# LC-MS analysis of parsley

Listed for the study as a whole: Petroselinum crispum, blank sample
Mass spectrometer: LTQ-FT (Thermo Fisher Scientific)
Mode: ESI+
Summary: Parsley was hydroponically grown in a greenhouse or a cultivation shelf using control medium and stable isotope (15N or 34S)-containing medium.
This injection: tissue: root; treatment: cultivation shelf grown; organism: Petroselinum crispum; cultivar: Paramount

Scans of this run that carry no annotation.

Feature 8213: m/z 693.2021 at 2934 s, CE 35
271.096 100
433.173 83
531.193 15

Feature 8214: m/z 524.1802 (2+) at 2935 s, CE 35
308.143 9
386.356 6
395.231 7
408.352 9
441.686 5
450.821 82
459.758 100
486.778 23
740.243 7
748.268 5

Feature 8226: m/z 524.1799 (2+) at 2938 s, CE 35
308.195 8
386.318 6
395.202 5
408.250 8
441.830 6
450.785 67
459.762 100
486.788 19
515.337 6
740.302 11

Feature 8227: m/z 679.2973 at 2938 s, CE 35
464.278 14
490.265 13
508.163 9
522.207 29
611.320 5
629.311 11
643.381 7
647.340 100

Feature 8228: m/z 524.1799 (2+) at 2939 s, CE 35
308.121 7
450.900 58
459.869 100
486.956 23
515.482 5
740.275 7

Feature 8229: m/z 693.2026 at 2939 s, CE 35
271.080 100
433.122 77
531.301 11

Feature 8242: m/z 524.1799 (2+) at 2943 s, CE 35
179.014 5
308.240 11
408.342 7
441.773 7
450.720 57
451.334 7
459.818 100
486.753 22
515.239 6
740.312 12

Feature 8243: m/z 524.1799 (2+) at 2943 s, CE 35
308.169 10
408.174 4
450.888 68
459.869 100
486.908 23
515.398 9
740.264 10

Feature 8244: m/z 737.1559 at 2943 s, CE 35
271.102 100
489.258 5
519.149 63
651.195 11

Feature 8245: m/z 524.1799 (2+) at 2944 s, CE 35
308.205 8
408.217 5
450.972 63
451.845 8
459.944 100
460.817 10
486.922 19
515.502 9
740.279 7

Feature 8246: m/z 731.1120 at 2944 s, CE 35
234.221 18
303.156 21
331.356 8
507.291 100
712.352 8
713.342 5

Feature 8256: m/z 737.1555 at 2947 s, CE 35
271.163 100
489.225 6
519.164 58
651.238 13

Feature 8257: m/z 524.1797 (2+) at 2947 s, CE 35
308.147 12
395.216 4
408.294 7
422.377 4
441.661 6
450.909 74
459.860 100
486.921 22
515.371 6
740.283 8

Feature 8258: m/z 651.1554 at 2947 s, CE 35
271.107 100
433.136 6
519.164 63
565.148 5

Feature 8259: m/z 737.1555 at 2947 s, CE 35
271.124 100
272.055 9
433.114 4
489.224 7
519.202 65
520.151 9
651.184 14

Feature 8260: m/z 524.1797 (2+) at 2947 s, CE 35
308.218 10
408.171 4
441.930 7
450.941 64
451.838 8
459.884 100
460.807 10
486.951 20
515.510 8
740.340 8

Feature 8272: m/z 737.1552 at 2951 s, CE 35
271.101 100
433.233 5
489.174 5
519.168 59
651.146 15

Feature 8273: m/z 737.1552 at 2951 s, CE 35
271.085 100
272.090 21
433.052 4
489.199 6
519.167 55
520.182 19
651.169 12
652.173 5

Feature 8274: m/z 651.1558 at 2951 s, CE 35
271.068 100
433.205 6
519.158 62
565.177 6

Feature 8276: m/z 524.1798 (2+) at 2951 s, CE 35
308.151 10
442.023 6
451.001 74
451.815 11
459.931 100
460.817 12
486.946 18
487.770 5
515.537 10
740.289 9

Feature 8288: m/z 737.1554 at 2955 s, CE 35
271.128 100
272.068 30
489.148 5
519.188 48
520.240 28
651.197 11
652.260 8

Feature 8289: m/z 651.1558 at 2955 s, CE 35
271.089 100
433.082 5
519.153 63
565.229 5

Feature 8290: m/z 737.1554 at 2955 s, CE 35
271.097 100
272.064 80
273.051 6
434.136 4
490.247 8
519.313 38
520.198 77
521.162 10
652.205 23
720.132 6

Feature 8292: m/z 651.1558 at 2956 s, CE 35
271.075 100
272.078 15
433.138 5
519.141 62
520.168 14
565.121 5

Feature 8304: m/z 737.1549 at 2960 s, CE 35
271.135 100
272.106 82
273.159 5
434.154 5
490.223 8
519.204 30
520.173 82
521.169 7
652.208 19
720.162 6

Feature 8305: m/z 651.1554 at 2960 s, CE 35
271.077 100
272.086 13
475.235 5
519.187 59
520.198 13
565.154 6

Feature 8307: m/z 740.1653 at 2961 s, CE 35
271.075 100
272.102 75
273.115 54
491.300 7
519.165 21
520.202 40
521.170 84
522.195 11
653.230 27
721.233 7

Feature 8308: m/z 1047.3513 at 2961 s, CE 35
593.289 32
771.240 62
789.336 13
882.428 7
900.345 100
918.317 61
1011.534 5
1028.783 5
1029.503 36

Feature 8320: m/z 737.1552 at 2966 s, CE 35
271.090 100
272.077 87
273.156 9
489.318 4
490.227 9
519.315 38
520.191 76
521.178 12
652.170 21
720.167 5

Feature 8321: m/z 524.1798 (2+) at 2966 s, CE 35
179.091 4
308.169 15
408.319 11
441.809 11
450.770 100
459.772 94
486.832 25
515.359 20
593.232 5
740.366 14

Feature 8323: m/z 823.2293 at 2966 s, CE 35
271.099 66
433.167 8
519.162 100
575.323 8

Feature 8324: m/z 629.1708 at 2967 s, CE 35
273.305 48
291.199 88
380.339 53
537.375 30
542.752 32
584.374 30
585.377 59
595.984 36
610.463 100
611.355 99

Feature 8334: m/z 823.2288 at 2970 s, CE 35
271.083 66
433.177 9
519.168 100
575.342 7

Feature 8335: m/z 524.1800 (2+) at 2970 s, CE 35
179.033 4
308.120 13
408.172 7
441.746 9
450.821 100
459.752 85
486.898 20
515.386 23
593.289 6
740.311 15

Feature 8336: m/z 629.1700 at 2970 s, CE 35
291.221 30
380.396 53
399.233 21
481.293 19
499.266 23
561.878 19
579.408 19
581.981 23
610.387 49
611.228 100

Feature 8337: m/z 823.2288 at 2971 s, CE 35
271.098 57
433.093 6
519.181 100
575.242 6

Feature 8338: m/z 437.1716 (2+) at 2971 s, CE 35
308.090 25
362.881 11
363.720 51
371.879 27
372.760 23
398.876 12
427.399 12
428.260 100
566.279 32
582.265 21

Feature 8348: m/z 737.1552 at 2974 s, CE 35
271.068 100
489.243 5
519.153 49
605.258 12
651.169 9

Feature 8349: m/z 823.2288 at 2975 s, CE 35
271.115 65
433.219 7
519.178 100
575.267 8

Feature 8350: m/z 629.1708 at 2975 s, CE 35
234.289 34
363.355 99
380.400 16
437.018 20
453.395 16
467.382 45
563.996 22
584.309 15
610.426 47
611.309 100

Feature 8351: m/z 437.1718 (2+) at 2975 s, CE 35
179.070 10
308.090 24
362.823 10
363.736 46
371.822 14
372.765 25
427.384 14
428.248 100
566.353 30
582.365 12

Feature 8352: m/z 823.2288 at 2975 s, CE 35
271.110 58
433.126 7
519.169 100
520.265 6
575.277 7

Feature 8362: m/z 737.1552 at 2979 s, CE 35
271.071 100
433.128 4
519.148 36
605.182 36
651.085 8

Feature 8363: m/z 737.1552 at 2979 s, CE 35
271.100 100
272.090 11
519.170 36
520.263 8
605.195 32
606.167 7
651.177 8

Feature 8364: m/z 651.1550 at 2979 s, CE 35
271.053 100
433.187 6
454.070 5
519.233 64
565.193 5

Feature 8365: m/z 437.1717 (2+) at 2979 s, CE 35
308.102 29
362.919 10
363.734 47
371.844 20
372.765 28
398.917 11
427.196 16
428.200 100
566.264 40
582.219 14

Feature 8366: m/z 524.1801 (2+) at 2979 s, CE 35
308.236 15
386.136 6
408.220 7
441.927 9
450.802 86
459.730 100
486.777 22
515.400 15
593.339 6
740.371 10

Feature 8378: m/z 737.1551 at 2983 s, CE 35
271.133 100
519.173 29
605.258 58
651.250 7

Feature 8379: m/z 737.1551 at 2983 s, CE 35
271.124 100
272.100 8
519.173 29
605.201 58
606.177 8
651.142 8

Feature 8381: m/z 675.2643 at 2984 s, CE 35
271.071 42
403.240 26
462.657 28
481.742 30
543.257 20
601.214 21
631.511 36
643.226 24
656.459 100
657.453 93

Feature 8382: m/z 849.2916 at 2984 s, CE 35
772.505 36
773.570 100
786.647 29
804.827 39
812.533 26
813.799 48
818.407 32
829.067 59
831.054 92
832.617 26

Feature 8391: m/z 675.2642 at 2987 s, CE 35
384.124 28
471.505 28
525.526 30
545.349 33
609.618 42
610.666 34
631.749 30
656.315 100
657.467 98
658.476 35

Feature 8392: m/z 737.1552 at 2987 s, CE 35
271.109 100
272.081 10
519.211 24
605.189 77
606.197 14
651.154 6

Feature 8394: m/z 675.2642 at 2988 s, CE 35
260.271 48
439.375 47
476.823 55
497.194 57
528.480 91
609.262 92
632.497 97
643.213 78
646.122 72
658.370 100

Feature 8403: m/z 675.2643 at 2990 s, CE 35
405.415 12
499.269 29
503.509 16
527.332 29
545.553 36
631.398 14
641.794 17
656.348 100
657.352 51
665.509 13

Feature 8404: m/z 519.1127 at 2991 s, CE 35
271.079 100
433.105 24

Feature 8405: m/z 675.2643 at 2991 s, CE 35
479.264 22
490.217 21
525.399 61
528.349 17
571.445 19
626.270 22
639.487 22
657.276 32
658.304 100
659.488 20

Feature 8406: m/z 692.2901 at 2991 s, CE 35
354.398 31
426.292 31
488.591 33
514.390 42
530.242 48
618.945 31
630.663 38
639.692 47
673.277 33
674.348 100

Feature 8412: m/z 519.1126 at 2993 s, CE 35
271.090 100
433.169 24
475.133 4

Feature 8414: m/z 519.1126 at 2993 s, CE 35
271.092 100
272.063 33
433.129 24
434.157 12
475.172 4
